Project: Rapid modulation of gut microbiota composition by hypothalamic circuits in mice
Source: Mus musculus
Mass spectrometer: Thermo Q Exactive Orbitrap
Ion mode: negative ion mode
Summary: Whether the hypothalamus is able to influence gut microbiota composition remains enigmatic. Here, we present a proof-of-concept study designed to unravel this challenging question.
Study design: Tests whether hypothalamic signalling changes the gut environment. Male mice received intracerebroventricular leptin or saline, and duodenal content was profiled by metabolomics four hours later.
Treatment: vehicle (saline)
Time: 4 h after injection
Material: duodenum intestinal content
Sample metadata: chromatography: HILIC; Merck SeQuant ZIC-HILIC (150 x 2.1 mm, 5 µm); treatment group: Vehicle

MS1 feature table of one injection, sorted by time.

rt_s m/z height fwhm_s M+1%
736 199.0199 4.6e4 52 -
736 327.2543 4.4e4 74 -
736 202.0727 3.3e4 19 -
736 227.1409 3.2e4 42 -
739 359.1688 5.7e5 10 -
739 229.0119 2.1e5 19 -
739 154.0635 6.9e4 16 -
739 162.0784 6.0e4 29 -
739 197.9638 4.4e4 42 -
739 304.2364 4.0e4 145 -
742 242.0522 5.6e5 13 -
742 68.9958 4.2e5 36 -
742 218.9641 2.3e5 45 -
742 172.9588 2.0e5 45 -
742 215.0335 1.7e5 16 -
742 142.9829 1.2e5 39 -
742 347.0402 9.7e4 10 -
742 96.0100 7.7e4 87 -
742 174.0030 7.4e4 32 -
742 88.0046 5.6e4 77 -
742 94.9726 5.1e4 26 -
742 280.0285 4.9e4 35 -
742 118.0061 4.8e4 42 -
742 185.0133 4.5e4 32 -
742 264.9345 4.1e4 19 -
742 129.0319 4.0e4 35 -
742 264.1088 3.8e4 23 -
742 250.0181 3.6e4 19 -
745 235.9540 2.3e5 29 -
745 208.9353 8.0e4 16 -
745 126.9063 4.8e4 45 -
745 262.9896 3.9e4 23 -
745 199.0729 3.4e4 32 -
745 82.9467 3.1e4 45 -
749 175.0733 5.5e5 20 -
749 169.0516 1.1e5 87 -
749 685.1446 6.2e4 26 -
749 119.9483 5.2e4 32 -
749 159.9731 4.5e4 32 -
749 220.9625 3.8e4 48 -
